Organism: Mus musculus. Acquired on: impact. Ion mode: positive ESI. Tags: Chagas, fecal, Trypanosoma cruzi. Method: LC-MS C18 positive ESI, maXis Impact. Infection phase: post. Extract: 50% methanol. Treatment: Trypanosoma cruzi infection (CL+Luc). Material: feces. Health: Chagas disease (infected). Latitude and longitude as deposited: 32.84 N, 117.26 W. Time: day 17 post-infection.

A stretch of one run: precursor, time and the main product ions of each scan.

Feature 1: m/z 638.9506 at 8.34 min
peaks <- data.frame(mz = c(581.2438, 117.0960, 637.3050, 635.9297, 393.0894, 635.4268, 447.2609, 175.1373, 525.1797, 582.2455, 612.9255, 337.0249, 612.4171, 233.1835, 505.3004, 389.2155, 563.3447, 637.4381, 99.0839, 87.0507, 147.1230, 635.3854, 117.0557, 131.0753, 389.2526, 636.0739, 636.4156, 526.1765, 175.1012, 157.1065, 133.0871, 469.1208, 621.3805, 394.0963, 637.3737, 186.1273),
  intensity = c(1000, 540, 495, 393, 390, 386, 381, 370, 281, 251, 243, 201, 191, 189, 184, 179, 177, 160, 153, 149, 145, 139, 137, 131, 131, 125, 111, 110, 102, 100, 99, 94, 93, 90, 90, 88))

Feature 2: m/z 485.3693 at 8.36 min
peaks <- data.frame(mz = c(483.3813, 482.3814),
  intensity = c(1000, 131))

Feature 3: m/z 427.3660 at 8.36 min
peaks <- data.frame(mz = c(165.0958, 205.1246, 191.1104, 203.1128, 163.1170, 149.1027, 166.0991, 177.0954, 109.1063, 203.1451, 189.1316, 151.0782, 231.1401, 159.1193, 133.1024, 151.1194, 147.1211, 135.1197, 83.0922, 81.0738, 175.1177, 199.1105, 173.1001),
  intensity = c(1000, 188, 125, 114, 105, 104, 95, 92, 78, 75, 74, 68, 68, 63, 53, 50, 48, 48, 47, 47, 47, 45, 41))

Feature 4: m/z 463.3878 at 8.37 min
peaks <- data.frame(mz = c(165.0952, 205.1262, 177.0991, 149.1002, 166.0986, 203.1109, 231.1386, 189.1326, 427.3643, 137.0992, 219.1423, 191.1109, 428.3562, 175.1198, 83.0905, 139.0795, 345.2850, 245.1562, 149.1353, 399.3278, 107.0933, 203.1502, 159.1218, 201.1329),
  intensity = c(1000, 212, 158, 145, 137, 112, 108, 96, 93, 84, 78, 76, 70, 69, 65, 64, 58, 54, 50, 50, 49, 49, 49, 47))

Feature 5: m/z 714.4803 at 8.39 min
peaks <- data.frame(mz = c(117.0957, 175.1382, 103.0439, 186.1293, 709.4333, 99.0849, 157.1110, 233.1776, 419.2286, 593.3453, 535.3069, 447.2929, 651.3950, 361.1835, 477.2707, 389.2556, 331.2101, 87.0508, 313.2011, 505.3380, 115.0795, 306.2786, 291.2201, 108.0914, 594.3626, 371.2424, 215.1490, 621.4219, 563.3801, 81.0362, 166.1321, 147.0694, 679.4644, 176.1403, 255.1625, 133.0903),
  intensity = c(1000, 961, 605, 601, 553, 504, 499, 449, 437, 429, 415, 408, 384, 344, 317, 308, 303, 296, 279, 236, 217, 215, 199, 180, 176, 173, 172, 166, 152, 151, 149, 146, 137, 129, 125, 123))

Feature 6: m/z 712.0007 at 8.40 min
peaks <- data.frame(mz = c(117.0960, 175.1371, 651.3953, 157.1281, 535.3123, 447.2946, 709.4368, 708.4689, 419.2323, 233.1779, 361.1900, 389.2482, 99.0855, 593.3528, 477.2611, 205.1097, 157.1093, 244.1694, 108.0910, 186.1288, 505.3368, 331.2142, 115.0802, 306.2838, 708.9784, 147.0678, 710.4382, 87.0489, 313.2035, 685.9651, 197.1199, 215.1644, 561.3649, 429.2837, 371.2368, 103.0448),
  intensity = c(1000, 401, 380, 375, 364, 359, 348, 297, 285, 279, 262, 258, 234, 222, 188, 188, 182, 167, 153, 146, 141, 124, 123, 122, 114, 108, 108, 107, 104, 97, 96, 91, 91, 91, 89, 86))

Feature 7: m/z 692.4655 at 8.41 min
peaks <- data.frame(mz = c(175.1372, 117.0955, 665.4110, 607.3705, 447.2944, 433.2455, 491.2819, 157.1239, 103.0424, 549.3281, 99.0856, 389.2522, 233.1806, 375.1992, 689.4468, 331.2075, 313.2050, 663.4512, 108.0916, 186.1287, 563.3807, 219.1255, 630.4250, 291.2180, 115.0797, 133.0905, 505.3352, 255.1597, 487.3265, 608.3643, 87.0478, 663.9554, 166.1330, 550.3251, 503.3210, 215.1454),
  intensity = c(1000, 840, 578, 554, 415, 390, 380, 365, 364, 349, 335, 321, 298, 283, 257, 252, 243, 238, 220, 190, 190, 180, 174, 160, 157, 149, 141, 138, 137, 132, 126, 120, 119, 116, 113, 111))

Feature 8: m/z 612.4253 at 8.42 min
peaks <- data.frame(mz = c(389.2527, 447.2941, 175.1372, 563.3741, 117.0956, 505.3362, 609.3373, 313.2004, 331.2107, 233.1784, 157.1279, 448.2996, 255.1607, 157.1083, 99.0857, 564.3791, 133.0922, 525.2865, 506.3467, 610.3387, 561.3617, 390.2622, 371.2415, 429.2809, 586.7120, 89.0667, 87.0499, 557.0359, 593.3771),
  intensity = c(1000, 989, 851, 846, 720, 679, 387, 381, 358, 344, 327, 317, 294, 255, 245, 237, 231, 214, 208, 197, 193, 174, 171, 165, 162, 151, 133, 133, 132))

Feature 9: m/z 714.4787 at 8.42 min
peaks <- data.frame(mz = c(175.1370, 117.0961, 186.1290, 233.1782, 87.0490, 651.3932, 389.2535, 313.2032, 419.2295, 477.2657, 306.2847, 447.2916, 361.1915, 133.0934, 593.3496, 99.0857, 157.1067, 709.4324, 115.0795, 176.1407, 157.1247, 535.3161, 563.3749, 103.0436, 331.2083, 710.4426, 147.0695, 478.2689, 711.4272, 505.3387, 371.2434, 390.2559, 686.4602, 215.1450, 81.0357, 603.4085),
  intensity = c(1000, 995, 677, 554, 493, 492, 424, 418, 379, 359, 338, 313, 291, 290, 288, 286, 273, 273, 261, 259, 258, 248, 224, 217, 209, 200, 199, 192, 192, 189, 187, 170, 155, 153, 148, 147))

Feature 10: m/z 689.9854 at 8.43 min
peaks <- data.frame(mz = c(117.0965, 175.1376, 233.1784, 157.1264, 665.4072, 663.4493, 433.2433, 108.0931, 103.0450, 115.0804, 389.2497, 607.3718, 491.2895, 549.3234, 313.2025, 255.1599, 99.0839, 375.1979, 133.0894, 505.3387, 331.2110, 317.1622, 447.2965, 186.1246, 687.4712, 686.4734, 137.1134, 179.1005, 215.1674, 429.2882, 545.3681, 492.2866, 550.3349, 118.0977, 434.2469),
  intensity = c(1000, 794, 512, 475, 362, 360, 359, 347, 323, 312, 312, 288, 283, 259, 253, 252, 247, 226, 221, 221, 216, 215, 212, 205, 200, 189, 181, 155, 144, 143, 135, 131, 129, 127, 125))

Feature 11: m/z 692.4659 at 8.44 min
peaks <- data.frame(mz = c(117.0958, 175.1385, 433.2420, 108.0910, 607.3749, 233.1809, 375.1960, 665.4111, 491.2853, 103.0441, 389.2496, 689.4517, 99.0843, 186.1291, 313.1978, 133.0893, 549.3251, 429.2936, 115.0804, 157.1265, 331.2092, 157.1069, 447.2903, 89.0667, 663.4464, 215.1482, 291.2217, 390.2579, 505.3303, 255.1622, 161.0862, 371.2419, 563.3741, 215.1702, 690.4662, 434.2467),
  intensity = c(1000, 814, 608, 561, 529, 481, 474, 455, 423, 417, 360, 356, 349, 349, 329, 326, 305, 274, 252, 252, 251, 246, 245, 232, 226, 212, 208, 206, 206, 195, 185, 182, 180, 178, 168, 162))

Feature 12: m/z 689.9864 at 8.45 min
peaks <- data.frame(mz = c(117.0980, 175.1368, 686.4777, 99.0849, 233.1805, 157.1275, 157.1081, 103.0448, 133.0911, 549.3289, 115.0790, 491.2841, 447.3015, 686.9645, 375.2063, 505.3388, 687.4370, 313.2034, 389.2589, 433.2405, 665.4086, 331.2155, 177.1238, 663.4470, 687.5008, 685.4231, 688.4649, 255.1603, 487.3159, 663.9530, 108.0912, 87.0488, 367.2652, 371.2406, 159.1409, 607.3718),
  intensity = c(1000, 508, 453, 341, 329, 301, 292, 284, 284, 274, 239, 226, 216, 214, 212, 212, 200, 195, 181, 174, 161, 157, 154, 152, 147, 137, 134, 131, 120, 120, 115, 110, 110, 106, 102, 100))

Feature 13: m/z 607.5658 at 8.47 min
peaks <- data.frame(mz = c(369.3547, 370.3578, 285.2577, 109.1060, 205.1987, 149.1368, 95.0919, 217.2007, 135.1209, 189.1667, 117.0967, 243.2111, 111.1215, 203.1851, 175.1506, 447.3009, 179.1821, 123.1213, 273.2621, 259.2460, 163.1527, 371.3663, 604.4379, 191.1846, 389.2550, 563.3760, 461.2677, 313.2921, 219.2154, 605.3901, 161.1357, 331.2173, 403.2298, 147.1217, 367.3394, 115.0803),
  intensity = c(1000, 307, 115, 113, 113, 111, 106, 106, 104, 104, 104, 89, 85, 83, 79, 77, 75, 75, 74, 73, 72, 67, 66, 65, 65, 63, 61, 56, 55, 55, 54, 51, 49, 48, 47, 47))

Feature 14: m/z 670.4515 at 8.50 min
peaks <- data.frame(mz = c(117.0963, 175.1389, 641.4360, 447.2586, 621.3860, 389.2478, 233.1777, 563.3373, 505.3005, 117.0613, 157.1063, 371.2412, 331.2141, 99.0857, 175.1016, 641.9345, 313.2022, 157.1273, 186.1233, 619.3795, 132.1064, 215.1458, 101.1018, 667.4149, 177.1217, 642.4358, 661.4526, 331.1682, 291.2230, 564.3523, 87.0504, 667.5024, 448.2643, 89.0660, 314.2035, 133.0897),
  intensity = c(1000, 545, 441, 373, 350, 325, 319, 306, 299, 267, 262, 248, 229, 224, 210, 209, 198, 173, 172, 159, 152, 151, 129, 120, 116, 113, 111, 108, 107, 107, 107, 107, 106, 105, 103, 98))

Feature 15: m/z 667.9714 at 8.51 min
peaks <- data.frame(mz = c(665.1004, 664.7691, 665.4370, 117.0965, 175.1370, 233.1793, 664.4576, 563.3433, 641.9411, 117.0603, 665.7686, 641.4402, 157.1091, 157.1245, 447.2895, 505.3300, 186.1280, 447.2582, 99.0861, 389.2212, 505.3020, 115.0789, 621.3830, 389.2537, 108.0905, 313.1995, 666.0944, 175.1019, 133.0931, 448.2960, 642.4371, 506.3104, 622.3893, 331.2112, 137.1098, 87.0519),
  intensity = c(1000, 812, 674, 632, 554, 344, 331, 304, 282, 260, 250, 231, 225, 224, 223, 222, 219, 207, 189, 188, 187, 173, 158, 157, 146, 134, 127, 125, 123, 121, 121, 118, 117, 113, 110, 100))

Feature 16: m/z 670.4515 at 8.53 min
peaks <- data.frame(mz = c(117.0947, 175.1375, 447.2943, 389.2544, 621.3803, 563.3490, 641.4438, 233.1792, 117.0586, 447.2589, 610.0772, 389.2148, 313.2029, 157.1269, 505.3007, 610.4093, 505.3353, 175.1020, 331.1757, 186.1250, 99.0851, 610.7498, 641.9464, 291.2221, 255.1638, 115.0824, 177.1223, 89.0655, 197.1212, 667.4519, 390.2583, 108.0912, 448.2606, 331.2083, 642.4455, 81.0352),
  intensity = c(1000, 718, 618, 498, 427, 405, 377, 370, 365, 356, 331, 316, 314, 301, 289, 282, 250, 238, 233, 231, 221, 218, 208, 199, 194, 191, 191, 184, 184, 181, 179, 174, 174, 171, 159, 154))

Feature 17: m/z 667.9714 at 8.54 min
peaks <- data.frame(mz = c(665.0987, 665.4418, 664.7607, 664.4550, 117.0967, 175.1389, 447.2939, 664.9512, 563.3446, 641.9428, 505.3035, 157.1258, 233.1804, 389.2113, 131.0721, 621.4199, 313.1987, 291.2182, 621.3810, 665.7750, 447.2569, 389.2527, 610.4144, 666.1077, 117.0597, 641.4398, 331.1799, 605.7374, 255.1570, 233.1431, 448.2996, 81.0378, 429.2815, 157.1074, 331.2134, 371.2457),
  intensity = c(1000, 775, 773, 769, 546, 442, 395, 355, 346, 313, 288, 275, 257, 249, 248, 239, 224, 223, 220, 216, 214, 206, 200, 198, 196, 179, 167, 147, 146, 143, 143, 138, 134, 131, 131, 129))

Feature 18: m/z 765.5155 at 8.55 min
peaks <- data.frame(mz = c(117.0970, 175.1359, 157.1088, 389.2549, 753.4636, 637.3800, 233.1781, 579.3360, 103.0427, 186.1266, 99.0849, 447.2940, 505.3354, 405.2134, 521.2914, 563.3793, 463.2531, 695.4196, 331.2116, 133.0904, 137.1129, 115.0812, 347.1730, 165.0857, 313.2049, 87.0497, 215.1469, 163.1021, 754.4823, 638.3787, 564.3776, 406.2140, 108.0911, 191.0968, 81.0364, 737.5048),
  intensity = c(1000, 670, 462, 382, 378, 366, 364, 337, 273, 265, 255, 253, 237, 233, 225, 219, 213, 207, 205, 204, 204, 196, 183, 179, 173, 165, 164, 158, 157, 146, 135, 134, 133, 133, 130, 122))

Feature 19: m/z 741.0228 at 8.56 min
peaks <- data.frame(mz = c(117.0959, 175.1365, 233.1794, 389.2544, 186.1289, 157.1078, 157.1279, 115.0803, 447.2934, 737.4997, 99.0864, 505.3339, 108.0905, 477.2709, 419.2303, 87.0515, 709.4308, 313.1996, 409.2692, 291.2190, 133.0903, 651.3960, 103.0435, 147.0710, 205.1138, 438.2906, 118.1002, 535.3095, 215.1509, 244.1670, 467.8084, 593.3501, 621.4208, 331.2143, 679.4530, 172.0929),
  intensity = c(1000, 742, 417, 298, 277, 273, 270, 262, 248, 245, 231, 181, 176, 173, 172, 171, 169, 164, 160, 155, 151, 151, 146, 145, 139, 136, 127, 126, 125, 124, 124, 123, 118, 117, 113, 101))

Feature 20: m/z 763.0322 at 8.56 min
peaks <- data.frame(mz = c(117.0964, 175.1388, 233.1789, 157.1249, 99.0845, 389.2550, 115.0800, 759.5170, 157.1084, 87.0491, 447.2996, 108.0918, 521.2905, 186.1294, 505.3385, 579.3389, 753.4635, 313.1981, 637.3802, 760.0112, 191.0953, 463.2504, 103.0436, 331.2069, 761.4637, 759.8611, 363.2922, 448.3006, 163.1029, 761.5018, 696.4232, 118.0999, 137.1108, 621.4172, 347.1688, 390.2532),
  intensity = c(1000, 892, 465, 398, 295, 274, 261, 259, 253, 239, 239, 226, 215, 208, 207, 199, 197, 194, 179, 173, 164, 163, 159, 158, 138, 132, 130, 127, 127, 125, 122, 119, 114, 114, 112, 105))

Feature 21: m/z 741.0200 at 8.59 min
peaks <- data.frame(mz = c(117.0961, 175.1372, 157.1269, 389.2533, 103.0438, 505.3326, 737.4964, 447.2922, 651.3889, 157.1089, 313.1974, 593.3510, 233.1778, 477.2668, 419.2231, 87.0496, 186.1278, 438.2919, 115.0803, 535.3099, 331.2132, 108.0907, 496.3347, 99.0856, 709.4356, 361.1865, 467.3098, 371.2486, 467.8117, 273.1876, 621.4119, 563.3755, 380.2507, 291.2201, 594.3529, 133.0907),
  intensity = c(1000, 933, 603, 452, 429, 423, 403, 366, 344, 316, 306, 305, 301, 297, 290, 282, 272, 255, 247, 236, 226, 223, 218, 211, 203, 186, 181, 174, 168, 165, 165, 159, 152, 141, 139, 131))

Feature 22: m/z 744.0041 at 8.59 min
peaks <- data.frame(mz = c(175.1377, 117.0962, 389.2543, 447.2974, 157.1071, 593.3514, 651.4011, 157.1268, 99.0862, 103.0446, 186.1290, 505.3306, 331.2119, 313.2018, 233.1785, 361.1853, 535.3122, 115.0802, 563.3767, 709.4318, 108.0924, 477.2658, 621.4263, 742.4711, 87.0497, 714.4893, 244.1694, 291.2184, 205.1104, 438.2868, 679.4654, 737.5013, 594.3591, 215.1475, 419.2256, 445.2753),
  intensity = c(1000, 907, 530, 484, 433, 419, 373, 355, 353, 345, 343, 342, 315, 313, 311, 310, 303, 290, 273, 252, 240, 230, 230, 223, 207, 195, 194, 193, 187, 185, 185, 182, 164, 158, 153, 152))

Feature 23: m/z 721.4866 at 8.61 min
peaks <- data.frame(mz = c(117.0960, 175.1362, 389.2553, 157.1268, 433.2458, 103.0454, 665.4124, 233.1807, 549.3239, 491.2853, 186.1297, 157.1091, 87.0507, 375.2000, 607.3695, 133.0909, 447.2978, 99.0856, 371.2431, 115.0816, 505.3347, 331.2154, 313.1991, 179.1028, 718.4552, 563.3810, 177.1182, 692.9693, 161.0858, 219.1263, 666.4162, 608.3658, 621.4080, 108.0905, 434.2499, 215.1478),
  intensity = c(1000, 693, 557, 476, 425, 413, 413, 383, 371, 360, 350, 337, 306, 298, 274, 270, 270, 233, 209, 206, 190, 187, 185, 184, 179, 177, 177, 171, 168, 162, 152, 151, 146, 131, 129, 126))

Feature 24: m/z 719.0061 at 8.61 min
peaks <- data.frame(mz = c(117.0962, 175.1375, 233.1803, 433.2427, 491.2866, 389.2581, 99.0860, 103.0431, 115.0807, 665.4125, 108.0916, 607.3673, 186.1306, 549.3229, 447.2939, 157.1256, 375.2031, 215.1491, 715.4940, 331.2134, 157.1063, 137.1121, 505.3366, 133.0869, 608.3624, 563.3824, 661.4507, 715.9752, 692.9772, 179.1008, 306.2887, 313.1979, 714.9869, 492.2864, 658.7690, 679.4547),
  intensity = c(1000, 634, 475, 399, 386, 365, 333, 328, 326, 306, 302, 296, 277, 251, 235, 212, 179, 176, 160, 156, 135, 132, 132, 128, 127, 124, 119, 119, 117, 111, 106, 105, 105, 103, 100, 100))

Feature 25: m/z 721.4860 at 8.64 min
peaks <- data.frame(mz = c(175.1370, 117.0972, 157.1259, 103.0446, 665.4095, 389.2540, 115.0810, 233.1778, 157.1061, 99.0854, 447.2932, 505.3358, 433.2432, 549.3286, 491.2859, 719.4921, 390.2546, 161.0847, 692.4666, 607.3657, 131.0760, 186.1305, 215.1491, 313.2009, 87.0468, 291.2211, 133.0892, 718.4607, 137.1131, 177.1194, 692.9681, 81.0375, 234.1812, 637.4245, 485.3014, 117.0597),
  intensity = c(1000, 972, 505, 355, 341, 337, 321, 321, 308, 303, 274, 268, 265, 265, 261, 249, 243, 237, 230, 223, 194, 192, 192, 181, 172, 164, 160, 157, 155, 155, 155, 151, 144, 142, 140, 137))

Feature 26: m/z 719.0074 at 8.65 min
peaks <- data.frame(mz = c(117.0962, 715.4866, 115.0806, 175.1371, 99.0862, 233.1773, 157.1247, 103.0443, 491.2816, 447.2969, 389.2569, 715.9781, 306.2842, 549.3241, 186.1279, 97.0713, 87.0495, 133.0931, 607.3710, 665.4113, 505.3307, 291.2242, 375.2119, 331.2067, 716.4899, 716.9951, 717.4576, 81.0376, 234.1788, 433.2464, 550.3171, 621.4185, 161.0821, 563.3801, 679.4630, 313.1981),
  intensity = c(1000, 790, 505, 501, 444, 395, 330, 311, 296, 284, 254, 231, 228, 202, 189, 188, 185, 185, 179, 179, 173, 167, 166, 162, 158, 151, 148, 136, 132, 122, 122, 117, 115, 113, 111, 110))

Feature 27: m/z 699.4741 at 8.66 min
peaks <- data.frame(mz = c(117.0951, 175.1369, 447.2925, 447.2624, 389.2530, 157.1255, 177.1178, 670.4559, 233.1780, 133.0912, 505.2995, 563.3399, 679.4274, 99.0867, 389.2209, 87.0503, 117.0599, 157.1105, 331.2140, 621.3951, 670.9559, 563.3772, 371.2428, 639.7660, 115.0804, 186.1270, 108.0911, 144.0810, 564.3910, 349.1921, 681.4309, 313.2019, 419.2614, 506.3044, 655.4000, 640.0861),
  intensity = c(1000, 534, 449, 446, 403, 362, 282, 272, 268, 267, 267, 263, 256, 253, 252, 236, 212, 211, 206, 204, 197, 193, 189, 176, 168, 166, 146, 136, 136, 133, 130, 126, 126, 125, 124, 121))

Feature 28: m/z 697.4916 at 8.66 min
peaks <- data.frame(mz = c(117.0951, 175.1376, 679.4282, 99.0848, 157.1267, 233.1786, 389.2523, 447.2931, 447.2621, 505.3013, 133.0908, 177.1186, 563.3763, 389.2150, 117.0614, 670.4561, 221.1426, 621.3735, 695.4480, 87.0499, 670.9629, 115.0806, 186.1131, 89.0646, 291.2203, 313.2076, 639.4244, 639.7626, 331.2101, 368.2160, 683.4191, 680.4401, 166.0971),
  intensity = c(1000, 961, 557, 506, 504, 493, 480, 387, 386, 370, 362, 329, 312, 306, 287, 266, 240, 238, 236, 215, 206, 203, 190, 185, 181, 181, 176, 171, 165, 148, 143, 140, 138))

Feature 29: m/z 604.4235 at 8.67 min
peaks <- data.frame(mz = c(117.0958, 389.2529, 447.2926, 505.3354, 331.2122, 175.1372, 313.1992, 563.3748, 133.0916, 437.2394, 115.0811, 99.0857, 233.1798, 144.0818, 87.0502, 433.2648, 177.1163, 491.2961, 604.4213, 176.1422, 553.3278, 448.2963, 371.2430, 438.2407, 157.1057, 462.2824, 255.1596),
  intensity = c(1000, 617, 597, 491, 468, 415, 411, 324, 313, 313, 308, 295, 288, 284, 276, 258, 233, 221, 214, 210, 208, 204, 192, 185, 182, 181, 155))

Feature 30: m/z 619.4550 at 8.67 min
peaks <- data.frame(mz = c(540.0051, 389.2540, 331.2140, 175.1374, 133.0897, 117.0969, 447.2936, 319.2244, 558.0234, 233.1762, 157.1286, 108.0906, 477.9919, 505.3312, 87.0475, 481.2592, 393.9800, 115.0805, 617.4852, 397.2329, 617.4375, 475.9896, 539.3072, 390.2553, 571.3704, 415.9734, 616.4025, 563.3796, 413.9813, 506.3462, 175.1124, 409.2664, 176.1397, 313.2024, 484.3039),
  intensity = c(1000, 747, 548, 466, 457, 442, 383, 380, 370, 349, 347, 322, 316, 290, 284, 263, 260, 243, 234, 232, 232, 230, 219, 212, 212, 211, 207, 199, 197, 184, 181, 178, 168, 166, 166))

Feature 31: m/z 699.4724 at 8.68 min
peaks <- data.frame(mz = c(117.0962, 175.1371, 389.2491, 505.3312, 447.2902, 447.2643, 670.4635, 117.0602, 679.4297, 313.2021, 389.2190, 99.0864, 157.1259, 331.2102, 563.3412, 563.3817, 233.1800, 157.1079, 670.9547, 115.0808, 133.0910, 186.1280, 621.3900, 680.4298, 371.2460, 697.4246, 87.0500, 429.2823, 89.0662, 306.2831, 697.7498, 448.3021, 81.0366, 564.3691, 175.0988, 477.3008),
  intensity = c(1000, 477, 393, 346, 344, 322, 322, 312, 288, 275, 269, 265, 263, 259, 248, 229, 222, 212, 208, 207, 200, 186, 186, 171, 159, 153, 150, 140, 135, 127, 127, 126, 122, 122, 114, 108))

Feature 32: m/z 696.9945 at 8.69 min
peaks <- data.frame(mz = c(175.1378, 117.0956, 389.2503, 233.1770, 115.0818, 693.4684, 331.2123, 117.0598, 447.2948, 447.2608, 679.4284, 389.2178, 563.3456, 621.3857, 99.0865, 670.9581, 670.4574, 157.1102, 505.3071, 186.1237, 87.0485, 177.1211, 255.1604, 118.0980, 81.0353, 622.3869, 291.2204, 175.1032, 108.0897, 680.4384, 371.2477, 694.1080, 206.1430, 331.1762, 390.2564, 671.4599),
  intensity = c(1000, 890, 665, 645, 494, 486, 458, 454, 410, 405, 405, 402, 394, 385, 351, 349, 343, 335, 321, 283, 247, 225, 202, 194, 193, 189, 187, 186, 184, 172, 169, 168, 166, 161, 148, 147))

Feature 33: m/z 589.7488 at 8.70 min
peaks <- data.frame(mz = c(389.2566, 447.2932, 175.1377, 117.0965, 505.3373, 331.2111, 451.2513, 133.0914, 313.2017, 563.3797, 233.1788, 157.1274, 567.3402, 115.0801, 469.2848, 393.2065, 87.0502, 498.3037, 440.2657, 118.0981, 186.1272, 509.2935, 564.3788, 587.0583, 188.1072, 469.7975, 506.3330, 81.0350, 265.8347, 353.2032),
  intensity = c(1000, 851, 847, 770, 688, 609, 581, 578, 487, 450, 445, 443, 435, 415, 404, 380, 376, 352, 310, 273, 262, 258, 245, 236, 221, 221, 220, 218, 208, 201))

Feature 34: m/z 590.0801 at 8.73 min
peaks <- data.frame(mz = c(389.2520, 175.1381, 117.0958, 505.3333, 393.2112, 447.2939, 567.3431, 115.0810, 313.1996, 451.2529, 498.3150, 331.2130, 371.2419, 177.1182, 448.2982, 411.2421, 586.7146, 469.2925, 133.0904, 506.3434, 440.2734, 440.7700, 99.0886, 563.3958, 89.0661, 157.1277, 587.5353, 568.3284, 587.3610, 585.3773, 487.3312),
  intensity = c(1000, 958, 868, 793, 750, 744, 520, 509, 494, 437, 411, 408, 395, 370, 370, 354, 339, 297, 295, 292, 287, 279, 256, 253, 248, 248, 238, 233, 233, 230, 209))

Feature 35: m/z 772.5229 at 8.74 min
peaks <- data.frame(mz = c(117.0954, 175.1372, 186.1289, 157.1083, 389.2532, 447.2934, 563.3782, 233.1789, 651.3879, 709.4371, 99.0863, 505.3355, 477.2700, 103.0448, 157.1275, 419.2276, 87.0501, 767.4803, 313.2029, 115.0809, 331.2148, 593.3508, 535.3101, 215.1512, 768.4852, 108.0914, 205.1095, 361.1863, 255.1573, 621.4230, 177.1194, 710.4451, 371.2435, 291.2231, 147.0719, 679.4601),
  intensity = c(1000, 658, 557, 523, 484, 468, 446, 442, 439, 438, 423, 393, 377, 373, 360, 322, 321, 311, 285, 278, 242, 239, 232, 222, 215, 205, 192, 186, 174, 164, 153, 151, 150, 142, 141, 138))

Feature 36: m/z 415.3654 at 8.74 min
peaks <- data.frame(mz = c(151.0799, 191.1103, 152.0847, 192.1098, 123.0853, 235.0988, 291.1634, 217.0945, 165.0950, 177.0961),
  intensity = c(1000, 274, 103, 79, 53, 41, 41, 37, 35, 32))

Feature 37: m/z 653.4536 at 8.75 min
peaks <- data.frame(mz = c(117.0963, 175.1385, 133.0903, 157.1277, 595.3797, 99.0865, 233.1786, 87.0495, 650.4143, 177.1168, 447.2906, 595.7393, 349.1866, 89.0654, 650.7549, 623.3909, 537.3276, 651.4279, 650.5024, 650.0786, 283.1789, 596.0740, 449.2702, 421.2433, 579.3663, 371.2383, 389.2538, 419.2607, 115.0811, 625.3796, 593.3864, 463.2977, 553.3260, 166.0966, 565.3589, 425.2654),
  intensity = c(1000, 465, 393, 369, 341, 294, 290, 271, 252, 239, 238, 235, 220, 219, 202, 190, 183, 183, 170, 167, 162, 160, 159, 157, 155, 153, 149, 145, 143, 141, 140, 139, 139, 132, 128, 127))

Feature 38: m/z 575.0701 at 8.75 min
peaks <- data.frame(mz = c(447.2913, 117.0948, 389.2455, 133.0910, 505.3338, 563.3658, 465.2668, 371.2413, 573.4280, 571.6971, 233.1791, 175.1372, 506.3297, 177.1187, 349.1873, 115.0811, 99.0843, 534.3423, 523.3117, 390.2658, 418.2545, 331.2116, 87.0513, 89.0625, 407.2275, 255.1610, 313.2022, 573.3689, 448.2994, 491.3041),
  intensity = c(1000, 832, 731, 704, 588, 553, 490, 465, 440, 437, 427, 405, 399, 369, 352, 334, 312, 304, 299, 279, 276, 269, 249, 249, 246, 244, 244, 231, 229, 221))

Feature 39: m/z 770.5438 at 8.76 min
peaks <- data.frame(mz = c(117.0962, 175.1370, 115.0805, 767.4822, 186.1281, 233.1782, 447.2947, 157.1254, 419.2283, 651.3989, 593.3502, 313.2039, 103.0446, 709.4404, 361.1877, 157.1085, 389.2539, 768.4756, 108.0920, 535.3089, 477.2684, 87.0501, 505.3382, 99.0875, 147.0700, 291.2202, 448.2986, 563.3679, 710.4380, 215.1481, 176.1438, 89.0636, 371.2427, 679.4601, 255.1639, 621.4143),
  intensity = c(1000, 810, 410, 407, 379, 350, 325, 324, 318, 307, 306, 297, 281, 271, 259, 244, 232, 179, 177, 165, 163, 161, 154, 148, 145, 145, 127, 126, 121, 119, 114, 108, 105, 102, 100, 99))

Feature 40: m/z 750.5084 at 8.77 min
peaks <- data.frame(mz = c(747.8189, 747.4853, 748.1556, 117.0960, 175.1373, 549.3273, 505.3367, 103.0436, 389.2518, 233.1772, 447.2943, 433.2421, 748.4850, 99.0861, 115.0805, 186.1283, 108.0903, 491.2873, 157.1268, 665.4078, 375.2002, 607.3667, 157.1101, 179.1017, 313.2041, 215.1480, 563.3771, 666.4144, 331.2086, 723.4436, 748.8262, 81.0377, 87.0495, 711.9608, 161.0855, 721.9935),
  intensity = c(1000, 942, 915, 888, 652, 394, 387, 377, 366, 336, 334, 330, 309, 296, 294, 294, 281, 279, 278, 262, 260, 257, 246, 223, 211, 196, 194, 190, 187, 187, 181, 172, 155, 148, 143, 140))
